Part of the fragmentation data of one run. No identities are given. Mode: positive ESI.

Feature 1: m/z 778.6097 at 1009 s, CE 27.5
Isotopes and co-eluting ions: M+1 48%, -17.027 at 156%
++++, > 50 %: 91.950	654.617. +++, 15–50 %: 146.983	646.841. ++, 4–15 %: 78.083	86.876	168.157	184.075	188.206	345.022.

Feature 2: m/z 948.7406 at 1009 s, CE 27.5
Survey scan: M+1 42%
++++, > 50 %: 339.290. +++, 15–50 %: 91.950	121.863	219.175	264.271	392.294	655.608	779.636.

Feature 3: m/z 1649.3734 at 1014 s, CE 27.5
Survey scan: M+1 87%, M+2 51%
++++, > 50 %: 654.618	778.609. +++, 15–50 %: 834.685	835.687	836.695	837.684. ++, 4–15 %: 422.909	463.150	638.573	760.150	768.706. +, ≤ 4 %: 123.898	124.278	132.847	146.982.

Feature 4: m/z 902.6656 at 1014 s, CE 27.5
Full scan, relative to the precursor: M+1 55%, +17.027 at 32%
++++, > 50 %: 834.678. +++, 15–50 %: 91.952. ++, 4–15 %: 176.035	218.150	560.393	674.378.

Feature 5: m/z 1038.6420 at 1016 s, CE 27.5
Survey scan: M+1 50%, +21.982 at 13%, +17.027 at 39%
++++, > 50 %: 834.684. +++, 15–50 %: 91.949	184.074. ++, 4–15 %: 91.954	233.848	366.132	555.974.

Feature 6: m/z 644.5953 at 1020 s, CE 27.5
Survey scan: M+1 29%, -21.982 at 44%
++++, > 50 %: 91.953	644.598. +++, 15–50 %: 266.763	341.689.

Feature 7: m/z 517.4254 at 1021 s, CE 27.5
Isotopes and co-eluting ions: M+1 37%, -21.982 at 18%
++++, > 50 %: 91.953	95.086. +++, 15–50 %: 57.071	71.086	91.948	107.086	213.036	225.822	517.425.

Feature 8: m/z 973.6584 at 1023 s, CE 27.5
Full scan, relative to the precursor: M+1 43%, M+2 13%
++++, > 50 %: 654.618	778.613. +++, 15–50 %: 86.097	91.952	146.982. ++, 4–15 %: 73.048.

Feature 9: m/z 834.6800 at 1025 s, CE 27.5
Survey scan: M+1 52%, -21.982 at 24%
++++, > 50 %: 834.682. ++, 4–15 %: 184.075. +, ≤ 4 %: 68.037	91.952	264.330	302.275	363.191	532.314	654.630.

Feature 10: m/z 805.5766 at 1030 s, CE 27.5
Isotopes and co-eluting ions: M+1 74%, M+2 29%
++++, > 50 %: 91.950. +++, 15–50 %: 77.047	184.074	244.200	326.760.

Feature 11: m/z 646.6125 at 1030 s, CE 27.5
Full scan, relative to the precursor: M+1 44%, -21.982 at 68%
++++, > 50 %: 646.613. +, ≤ 4 %: 57.911	91.949	91.954	237.147	242.195	247.810	264.269	265.273	350.081.

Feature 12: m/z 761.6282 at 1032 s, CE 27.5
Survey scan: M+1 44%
++++, > 50 %: 184.074. +++, 15–50 %: 185.077	761.625. ++, 4–15 %: 91.949	91.955	467.409	489.392. +, ≤ 4 %: 153.887	171.851	183.175	203.165	267.194.

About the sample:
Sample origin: Mus musculus
Acquired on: Thermo Q Exactive Orbitrap
Material: blood plasma
Treatment: vehicle
Medium: linoleic acid-enriched diet
Run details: chromatography: Reversed phase; Thermo Acclaim C30 (150 x 2.1mm,3um); sample source: Plasma; diet: LA
Dataset: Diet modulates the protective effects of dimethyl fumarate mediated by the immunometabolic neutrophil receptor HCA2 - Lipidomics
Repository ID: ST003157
